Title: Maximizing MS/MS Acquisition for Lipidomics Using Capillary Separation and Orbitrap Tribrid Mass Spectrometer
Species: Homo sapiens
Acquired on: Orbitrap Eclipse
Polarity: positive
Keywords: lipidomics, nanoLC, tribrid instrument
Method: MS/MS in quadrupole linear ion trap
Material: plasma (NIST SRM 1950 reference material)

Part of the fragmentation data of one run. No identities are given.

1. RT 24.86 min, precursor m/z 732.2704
86.117 433; 125.001 142; 184.162 9999; 185.028 1738; 286.311 1335; 287.299 2328.

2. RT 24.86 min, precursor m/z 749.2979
85.075 121; 184.031 977; 185.103 322; 186.022 125; 287.279 2081; 507.997 114; 609.600 135; 626.586 246; 732.352 127; 733.326 9999.

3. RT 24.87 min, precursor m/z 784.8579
87.109 2925; 87.966 1684; 95.999 538; 98.081 555; 99.047 846; 99.882 1180; 106.983 425; 127.962 533; 183.094 1560; 183.787 9999; 502.382 671; 504.392 667; 522.422 1311; 601.586 629.

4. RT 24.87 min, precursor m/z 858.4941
102.104 240; 146.946 413; 184.094 9999; 264.092 603; 268.097 1142; 283.948 1888; 490.202 426; 504.290 327; 532.204 277; 563.004 417; 575.518 576; 577.407 300; 675.396 471; 799.647 269.

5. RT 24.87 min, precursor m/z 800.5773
81.029 269; 86.073 1665; 124.946 256; 183.809 497; 184.145 9999; 185.007 1322; 381.222 287; 382.459 271; 479.236 338; 502.458 795; 502.787 275; 503.513 252; 504.207 370; 505.291 451.

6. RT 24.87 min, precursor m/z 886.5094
86.031 2502; 184.074 1924; 241.928 2802; 243.036 1666; 282.829 2311; 283.175 5512; 285.996 1670; 287.063 3349; 502.347 9999; 503.374 3154; 504.368 5961; 505.445 1918; 627.594 2829; 841.622 3366.

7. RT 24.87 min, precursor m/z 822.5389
70.896 101; 81.045 115; 86.066 1117; 87.064 163; 125.008 398; 162.970 1482; 184.003 9999; 185.054 2466; 186.016 1387; 187.144 182; 198.103 116; 640.497 391; 763.422 105; 764.468 1387.

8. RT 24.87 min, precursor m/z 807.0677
86.106 2278; 87.071 258; 124.960 257; 147.011 3991; 184.020 9999; 184.961 1097; 465.143 283; 601.493 593; 602.531 2178; 623.571 1733; 624.533 6943; 625.160 325; 747.570 445; 748.564 2206.

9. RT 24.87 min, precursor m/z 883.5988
86.122 5927; 104.073 7304; 184.097 9999; 248.907 3069; 282.047 3300; 284.024 3281; 308.157 7250; 503.374 6142; 505.188 7499; 505.734 2617; 508.896 2345; 602.655 3974; 606.490 9403; 726.193 2347.

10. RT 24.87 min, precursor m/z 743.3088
86.109 318; 104.060 122; 124.930 113; 184.070 9999; 184.999 1400; 285.946 348; 286.320 4126; 394.879 514; 395.237 268; 420.991 145; 440.970 113; 538.501 126; 571.701 392; 726.341 1410.

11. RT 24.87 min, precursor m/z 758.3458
86.967 2101; 88.074 1734; 183.151 503; 183.912 9999; 185.960 147; 478.425 107; 479.464 148; 496.332 259; 497.383 362; 503.403 166; 576.542 233.

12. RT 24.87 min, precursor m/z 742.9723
124.979 450; 184.081 9999; 185.005 2472; 287.292 1649; 396.056 768; 412.700 710; 427.661 727; 454.936 504; 496.751 344; 511.745 574; 538.862 1698; 620.783 615; 621.114 345; 727.263 1400.

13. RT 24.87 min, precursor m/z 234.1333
44.978 2367; 54.944 1708; 71.089 747; 83.018 1506; 89.035 892; 100.926 1027; 110.981 6220; 129.076 1485; 147.020 691; 155.000 9091; 173.060 8466; 199.081 1075; 206.048 929; 217.069 9999.

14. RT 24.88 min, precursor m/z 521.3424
59.978 229; 86.078 290; 102.117 214; 104.089 3960; 105.112 861; 183.959 9999; 185.096 3061; 257.969 215; 264.274 561; 265.256 926; 299.120 280; 338.279 173; 465.340 2035; 503.430 1701.

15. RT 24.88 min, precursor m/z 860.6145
86.117 1694; 184.058 9999; 184.989 1750; 242.084 826; 244.009 1492; 264.223 5556; 288.074 2126; 478.339 2680; 479.406 1916; 502.321 3381; 503.310 2425; 504.548 784; 520.654 1357; 816.486 832.

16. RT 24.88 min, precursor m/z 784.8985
95.873 1220; 97.913 1098; 98.970 1641; 99.991 3283; 182.972 9999; 185.867 850; 339.162 317; 443.218 228; 445.359 219; 502.384 2495; 504.471 2329; 520.508 759; 522.409 4439; 601.554 2068.

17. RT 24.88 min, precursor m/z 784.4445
86.898 557; 95.101 112; 99.105 110; 183.178 1008; 183.908 9999; 185.999 244; 502.393 174; 503.400 252; 504.426 157; 505.464 234; 522.416 309; 523.401 490; 602.552 292.

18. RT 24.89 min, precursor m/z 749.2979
85.015 278; 86.069 691; 146.851 441; 184.047 7265; 286.289 471; 287.035 289; 287.336 475; 288.226 893; 568.576 9999; 692.610 5029; 695.489 330; 733.724 316; 734.293 7070; 735.191 286.

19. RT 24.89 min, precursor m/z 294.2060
57.013 4318; 83.082 740; 101.004 1011; 102.082 945; 123.952 884; 156.890 1354; 161.044 6552; 165.026 2052; 171.203 698; 175.012 1329; 179.056 762; 203.129 5746; 221.071 9999; 238.090 1153.

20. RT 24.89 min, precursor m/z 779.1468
71.022 217; 81.046 198; 86.009 1972; 95.118 241; 109.072 117; 147.006 4409; 184.072 4458; 239.185 117; 263.188 123; 465.288 350; 502.338 113; 575.596 3530; 597.535 9999; 721.562 3886.

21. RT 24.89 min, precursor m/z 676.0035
356.768 3222; 384.795 7040; 399.674 1306; 400.909 937; 427.124 1950; 441.968 2169; 468.823 4038; 483.732 1402; 484.072 1344; 510.719 3691; 511.053 3217; 526.042 3628; 553.011 9999; 584.983 916.

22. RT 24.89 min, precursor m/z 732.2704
70.995 119; 86.029 477; 103.983 105; 124.960 107; 183.993 9999; 185.020 3188; 186.025 1104; 286.302 363; 287.264 1257; 288.263 1060.

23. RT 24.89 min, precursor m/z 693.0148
355.890 2478; 382.696 3286; 383.064 2488; 383.898 3361; 424.988 8261; 467.040 6630; 481.892 3391; 482.474 2302; 508.802 6142; 509.807 4328; 523.805 8402; 550.992 9999; 583.309 7704; 632.743 8080.

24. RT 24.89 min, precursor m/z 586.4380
87.084 193; 88.886 270; 102.105 209; 130.053 547; 361.873 238; 418.244 792; 439.334 312; 473.279 364; 473.980 278; 474.349 9916; 527.418 236; 529.394 796; 530.448 9999; 531.148 550.

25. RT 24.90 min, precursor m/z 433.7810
98.982 4287; 123.156 9403; 142.985 3864; 192.970 4240; 202.077 4865; 211.072 1694; 216.252 2134; 284.059 2629; 284.988 9999; 302.101 2258; 356.101 1413; 380.318 2773; 406.206 1476; 406.713 2180.

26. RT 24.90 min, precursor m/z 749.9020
71.003 142; 102.123 314; 104.085 201; 125.031 160; 146.995 203; 184.068 8066; 185.108 1561; 185.854 520; 286.229 1125; 287.313 1443; 603.493 116; 625.548 239; 732.202 187; 733.311 9999.

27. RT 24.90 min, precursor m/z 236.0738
44.939 469; 55.950 591; 56.976 4081; 57.955 1233; 77.020 858; 94.987 4188; 102.104 535; 104.059 960; 105.008 898; 107.097 429; 141.027 5107; 179.198 1109; 180.154 3087; 219.017 9999.

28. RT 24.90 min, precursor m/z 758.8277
91.087 447; 98.131 6479; 98.932 3288; 105.864 1140; 106.997 1554; 126.932 2190; 182.909 6625; 185.930 996; 419.215 535; 478.380 4624; 496.380 9999; 502.366 4404; 520.344 1109; 575.557 4621.

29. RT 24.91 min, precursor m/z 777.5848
86.066 414; 121.012 535; 184.035 9999; 185.028 1826; 186.068 266; 208.036 2402; 286.218 276; 447.300 373; 570.771 931; 575.533 587; 594.642 4392; 617.637 217; 690.613 263; 718.684 1551.

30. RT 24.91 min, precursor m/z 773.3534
86.070 500; 184.043 9999; 185.066 2035; 186.163 624; 198.062 760; 221.098 679; 225.001 652; 239.128 910; 269.190 449; 296.082 534; 314.317 1571; 489.941 737; 490.881 610; 649.587 1160.

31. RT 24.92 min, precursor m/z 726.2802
86.123 1369; 147.057 503; 184.028 9999; 185.026 649; 257.205 344; 286.265 1221; 287.310 1640; 288.040 366; 395.213 367; 396.010 524; 544.651 432; 545.288 636; 587.573 3049; 669.505 874.

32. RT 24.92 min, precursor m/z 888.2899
83.119 2676; 86.119 2259; 95.037 4243; 98.089 1972; 109.044 2340; 286.983 2229; 287.999 1782; 292.225 9999; 310.268 2715; 342.330 1655; 502.343 3630; 504.274 2364; 589.978 2898; 628.582 4812.

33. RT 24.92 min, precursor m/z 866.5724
86.053 6240; 104.118 3618; 183.796 8276; 184.140 9999; 342.295 2810; 478.252 3650; 502.212 3071; 504.443 3762; 576.495 3210; 598.449 4636; 604.494 4834; 606.555 7870; 722.497 5214; 781.526 8354.

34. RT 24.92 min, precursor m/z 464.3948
73.019 1282; 91.051 908; 149.003 1531; 167.047 1013; 171.068 1013; 199.072 4182; 210.996 1046; 342.960 2605; 358.875 1617; 359.987 2020; 361.077 9999; 431.113 4834; 435.199 2201; 447.195 1113.

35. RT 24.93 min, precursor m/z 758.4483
87.078 9999; 98.125 1766; 100.870 201; 118.878 230; 126.853 1300; 182.848 2983; 185.947 526; 313.173 234; 443.330 212; 478.376 2346; 496.443 4838; 502.418 2336; 520.399 589; 575.556 2430.

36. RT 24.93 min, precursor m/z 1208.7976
86.019 4716; 103.966 2754; 146.970 4079; 364.942 2829; 389.840 2143; 478.384 3335; 502.334 9999; 503.290 4323; 504.802 2148; 575.543 1809; 597.760 3967; 598.539 4572; 599.656 3955; 721.484 2149.

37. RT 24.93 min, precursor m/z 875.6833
86.075 3022; 104.136 8617; 184.114 9999; 301.037 2312; 358.305 1141; 465.281 4541; 494.391 1539; 502.247 3361; 511.115 2254; 526.604 1813; 545.113 1158; 571.478 5366; 624.506 3008; 659.675 1505.

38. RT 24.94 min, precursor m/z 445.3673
57.015 1011; 71.015 1466; 72.987 2115; 91.055 2717; 139.062 1589; 149.017 2258; 167.015 2174; 185.071 2344; 186.147 1228; 203.120 7944; 204.113 6186; 325.059 746; 341.044 1783; 358.904 9999.

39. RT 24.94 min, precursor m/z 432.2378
56.997 320; 68.946 436; 98.925 368; 111.122 383; 119.032 9999; 129.039 458; 132.977 263; 135.054 4084; 147.142 246; 165.049 709; 165.973 633; 166.939 461; 355.289 244; 362.028 323.

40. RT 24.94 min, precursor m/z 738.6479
85.121 283; 147.153 192; 184.143 1944; 185.141 673; 186.097 205; 203.239 684; 239.244 384; 269.295 241; 313.389 5610; 330.291 379; 361.274 163; 367.288 330; 599.151 296; 599.614 9999.

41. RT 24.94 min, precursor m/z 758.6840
96.009 871; 98.110 848; 106.125 200; 125.894 736; 127.907 1359; 183.213 9999; 185.875 363; 313.261 197; 419.326 172; 478.411 1421; 496.428 3195; 502.365 1456; 520.358 458; 575.593 1457.

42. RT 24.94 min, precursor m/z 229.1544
54.952 6599; 57.050 2025; 69.006 9999; 80.973 1942; 83.075 3676; 88.083 3430; 95.101 2575; 97.113 1799; 105.034 3102; 108.049 4061; 114.155 5638; 115.021 3078; 151.004 4334; 187.190 2192.

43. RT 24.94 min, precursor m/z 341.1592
54.935 1592; 56.969 1098; 71.059 817; 73.073 8256; 81.016 573; 83.035 410; 91.024 7455; 99.025 9999; 111.090 362; 229.109 316; 281.116 243; 285.189 637; 323.035 372; 325.007 2788.

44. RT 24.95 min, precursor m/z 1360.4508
462.910 6625; 490.815 8329; 504.565 4045; 532.703 3764; 547.036 3872; 574.728 5746; 575.048 3972; 575.492 6586; 588.893 7245; 589.765 4499; 616.909 9999; 648.994 5444; 676.107 6357; 698.847 9062.

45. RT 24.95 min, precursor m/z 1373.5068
532.909 1586; 574.761 2125; 575.779 3120; 588.840 3596; 589.924 3874; 590.848 2259; 616.970 8222; 617.929 5888; 631.888 2023; 648.845 8022; 649.904 8075; 675.893 5585; 676.974 9999; 757.911 2507.

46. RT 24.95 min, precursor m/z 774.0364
86.021 4011; 184.091 6347; 207.875 3449; 228.085 4250; 356.970 1965; 385.682 8232; 427.897 3103; 469.920 4118; 485.022 4138; 496.698 2488; 511.924 9999; 543.930 3891; 580.012 3027; 717.069 2820.

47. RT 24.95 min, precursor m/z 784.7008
183.824 9999; 186.022 280; 502.377 295; 504.436 314; 520.408 116; 522.444 636; 601.596 323.

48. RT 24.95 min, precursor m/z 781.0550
70.977 263; 80.982 199; 87.057 276; 94.917 247; 146.985 4655; 147.869 211; 184.041 3742; 185.070 453; 575.567 699; 576.560 3586; 597.482 1942; 598.597 9999; 721.531 778; 722.583 4267.

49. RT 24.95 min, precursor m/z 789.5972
86.098 1268; 95.013 366; 124.972 358; 163.985 674; 184.059 9999; 185.056 4311; 186.079 3852; 187.105 1235; 187.943 464; 606.484 514; 626.576 495; 647.479 391; 648.430 1463; 730.410 784.

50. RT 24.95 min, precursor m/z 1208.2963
86.089 5991; 147.030 4030; 478.407 3139; 490.657 2990; 502.320 9999; 503.369 4316; 532.900 3791; 574.742 2937; 597.630 4199; 598.507 2580; 623.557 3230; 633.970 3798; 764.587 2527; 851.357 2795.

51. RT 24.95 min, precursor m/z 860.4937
86.108 1659; 104.103 325; 124.981 632; 184.101 9999; 185.066 1470; 241.940 432; 242.842 422; 286.036 704; 287.002 879; 478.353 1581; 496.314 391; 502.284 3696; 503.192 1055; 815.576 830.

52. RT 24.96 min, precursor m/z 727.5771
125.017 304; 183.824 1068; 184.142 9999; 185.130 249; 286.237 846; 287.696 225; 394.890 572; 442.047 214; 543.424 346; 544.561 1640; 584.482 197; 586.490 364; 667.763 308; 668.524 1794.

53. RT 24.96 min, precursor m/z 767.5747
81.068 416; 83.088 266; 86.114 337; 91.059 267; 93.060 252; 109.125 357; 119.094 258; 184.049 7582; 185.043 1087; 203.118 254; 339.327 966; 340.286 936; 625.573 666; 626.633 9999.

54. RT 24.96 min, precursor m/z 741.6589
81.112 452; 83.082 268; 91.106 329; 95.089 576; 109.106 311; 119.094 343; 133.090 254; 184.089 478; 203.248 484; 204.216 252; 313.373 2951; 314.343 2697; 599.626 639; 600.552 9999.

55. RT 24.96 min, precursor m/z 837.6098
86.076 825; 87.109 244; 104.130 225; 125.015 385; 184.066 9999; 185.070 3056; 186.075 1774; 187.030 144; 341.111 116; 354.095 101; 577.695 348.

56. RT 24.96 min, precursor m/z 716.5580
81.034 175; 83.117 149; 86.102 373; 95.087 199; 121.145 236; 124.948 190; 146.912 395; 184.032 9999; 185.055 123; 237.212 160; 272.135 128; 511.879 191; 575.568 4057; 592.531 240.

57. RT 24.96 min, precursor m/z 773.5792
68.998 729; 86.073 768; 146.946 655; 184.055 9999; 185.010 2345; 186.072 709; 198.119 2026; 268.249 1750; 269.297 2822; 489.844 1009; 490.224 1054; 491.000 1355; 649.492 1213; 729.172 781.

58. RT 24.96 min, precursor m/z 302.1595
54.912 997; 57.020 527; 69.037 343; 81.021 505; 85.025 323; 99.013 9999; 102.071 828; 109.113 293; 123.147 799; 141.033 619; 162.930 537; 202.184 354; 213.078 1893; 284.134 424.

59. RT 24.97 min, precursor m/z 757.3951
73.067 109; 95.032 171; 100.079 145; 105.135 231; 184.066 9999; 185.973 479; 478.417 311; 479.360 429; 496.436 718; 497.446 1003; 502.421 265; 503.441 499; 521.344 166; 576.590 666.

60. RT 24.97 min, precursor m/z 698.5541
81.049 1118; 95.113 1025; 149.073 1482; 167.141 865; 221.083 2001; 225.020 2817; 239.048 2898; 295.053 1512; 298.976 1886; 335.270 9999; 337.312 1504; 364.207 2929; 369.149 1317; 557.612 2827.
